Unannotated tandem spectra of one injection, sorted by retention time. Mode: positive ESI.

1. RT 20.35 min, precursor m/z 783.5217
• {89.0596, 3}
• {133.0850, 2}
• {309.2791, 13}
• {310.2827, 3}
• {781.5056, 3}
• {783.5223, 100}

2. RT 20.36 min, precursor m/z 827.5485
• {89.0603, 2}
• {133.0852, 2}
• {226.9523, 3}
• {309.2788, 15}
• {310.2831, 2}
• {825.5297, 4}
• {827.5473, 100}

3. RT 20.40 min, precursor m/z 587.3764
• {283.2617, 2}
• {309.2800, 6}
• {584.8658, 3}
• {585.3700, 4}
• {585.8640, 3}
• {587.3758, 100}

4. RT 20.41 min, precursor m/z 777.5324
• {215.1277, 3}
• {309.2783, 3}
• {775.5462, 2}
• {775.9794, 3}
• {777.5328, 100}

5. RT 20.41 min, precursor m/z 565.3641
• {90.9768, 6}
• {158.9649, 2}
• {226.9518, 12}
• {309.2783, 4}
• {362.9278, 2}
• {563.3522, 2}
• {565.3639, 100}

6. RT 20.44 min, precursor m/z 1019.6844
• {309.2790, 1}
• {861.5212, 3}
• {862.5161, 1}
• {877.5085, 4}
• {1017.6647, 16}
• {1019.6821, 100}

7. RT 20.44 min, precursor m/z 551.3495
• {95.0856, 2}
• {185.1185, 3}
• {283.2641, 5}
• {309.2784, 2}
• {551.3477, 100}

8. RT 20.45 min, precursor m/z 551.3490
• {95.0854, 1}
• {185.1177, 3}
• {187.1330, 1}
• {283.2636, 4}
• {284.2693, 1}
• {309.2801, 1}
• {551.3479, 100}

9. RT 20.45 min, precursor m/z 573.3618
• {95.0860, 2}
• {185.1175, 5}
• {187.1349, 1}
• {283.2647, 3}
• {284.2669, 1}
• {309.2794, 1}
• {573.3610, 100}

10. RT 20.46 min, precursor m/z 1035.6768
• {185.1183, 1}
• {271.1530, 1}
• {779.4418, 2}
• {877.5879, 1}
• {878.5889, 1}
• {1033.6503, 2}
• {1035.6790, 100}

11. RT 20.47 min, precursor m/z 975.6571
• {90.9773, 2}
• {283.2654, 1}
• {309.2793, 1}
• {693.3989, 2}
• {817.4938, 1}
• {833.4805, 2}
• {909.6076, 1}
• {973.6425, 19}
• {975.6575, 100}

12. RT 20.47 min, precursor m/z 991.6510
• {185.1173, 1}
• {283.2631, 1}
• {284.2668, 1}
• {735.4135, 1}
• {989.6319, 1}
• {991.6519, 100}

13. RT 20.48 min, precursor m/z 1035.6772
• {283.2619, 1}
• {779.4385, 2}
• {780.4443, 1}
• {877.5828, 1}
• {878.5898, 1}
• {1033.6443, 2}
• {1035.6777, 100}

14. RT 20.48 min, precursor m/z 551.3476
• {95.0860, 1}
• {185.1173, 4}
• {283.2627, 3}
• {284.2677, 1}
• {551.3472, 100}

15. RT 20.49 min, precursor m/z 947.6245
• {90.9769, 1}
• {185.1167, 1}
• {284.2679, 1}
• {297.2786, 1}
• {691.3872, 1}
• {945.5922, 1}
• {947.6259, 100}

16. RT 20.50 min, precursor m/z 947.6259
• {185.1176, 1}
• {226.9513, 1}
• {283.2639, 1}
• {284.2675, 1}
• {297.2790, 1}
• {691.3871, 1}
• {945.5974, 1}
• {947.6264, 100}

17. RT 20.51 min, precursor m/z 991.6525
• {185.1180, 1}
• {283.2639, 1}
• {297.2794, 1}
• {735.4114, 1}
• {833.5600, 1}
• {989.6346, 1}
• {991.6523, 100}

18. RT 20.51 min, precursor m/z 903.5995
• {89.0599, 1}
• {226.9510, 1}
• {284.2675, 1}
• {297.2793, 1}
• {362.9263, 1}
• {647.3644, 1}
• {901.5807, 1}
• {903.6008, 100}

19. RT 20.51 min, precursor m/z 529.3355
• {95.0853, 2}
• {185.1171, 3}
• {283.2634, 3}
• {297.2791, 2}
• {529.3347, 100}

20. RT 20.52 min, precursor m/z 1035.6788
• {779.4398, 2}
• {877.5842, 1}
• {1033.6616, 1}
• {1035.6785, 100}

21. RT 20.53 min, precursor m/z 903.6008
• {185.1173, 1}
• {283.2635, 1}
• {297.2801, 1}
• {647.3644, 1}
• {901.5669, 1}
• {903.6011, 100}

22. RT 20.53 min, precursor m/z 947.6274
• {185.1179, 1}
• {226.9517, 1}
• {283.2639, 1}
• {284.2660, 1}
• {297.2788, 1}
• {691.3903, 1}
• {789.5316, 1}
• {945.5941, 1}
• {947.6263, 100}

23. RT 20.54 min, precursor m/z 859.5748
• {226.9523, 1}
• {297.2773, 1}
• {857.5324, 1}
• {859.5741, 100}

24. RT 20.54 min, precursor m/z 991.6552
• {185.1178, 1}
• {283.2635, 1}
• {735.4136, 1}
• {989.6202, 1}
• {991.6533, 100}

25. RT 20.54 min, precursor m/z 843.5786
• {226.9513, 2}
• {323.2960, 3}
• {841.5646, 19}
• {843.5791, 100}

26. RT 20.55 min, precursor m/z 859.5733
• {297.2807, 1}
• {859.5731, 100}

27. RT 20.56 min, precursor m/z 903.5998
• {185.1175, 1}
• {283.2629, 1}
• {297.2791, 1}
• {647.3603, 1}
• {901.5665, 1}
• {903.6002, 100}

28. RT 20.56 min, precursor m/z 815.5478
• {199.1319, 1}
• {815.5485, 100}

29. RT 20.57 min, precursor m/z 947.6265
• {185.1174, 1}
• {199.1324, 1}
• {945.5963, 1}
• {947.6269, 100}

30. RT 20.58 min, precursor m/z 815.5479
• {283.2636, 1}
• {815.5474, 100}

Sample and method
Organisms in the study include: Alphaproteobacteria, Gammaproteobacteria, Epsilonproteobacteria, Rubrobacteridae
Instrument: maXis
Study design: Sixty difficult-to-grow marine and terrestrial bacterial strains from four phyla were cultivated and their intracellular metabolomes profiled by LC-MS/MS. The aim was to compare metabolic potential across strains and phyla and pre-select promising producers of novel natural products. The design has one extract per strain and no treatment groups.
Run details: material: bacterial cells; method: C18 reversed phase, positive ESI, maXis QToF; extract: acetone extract of biomass
Title: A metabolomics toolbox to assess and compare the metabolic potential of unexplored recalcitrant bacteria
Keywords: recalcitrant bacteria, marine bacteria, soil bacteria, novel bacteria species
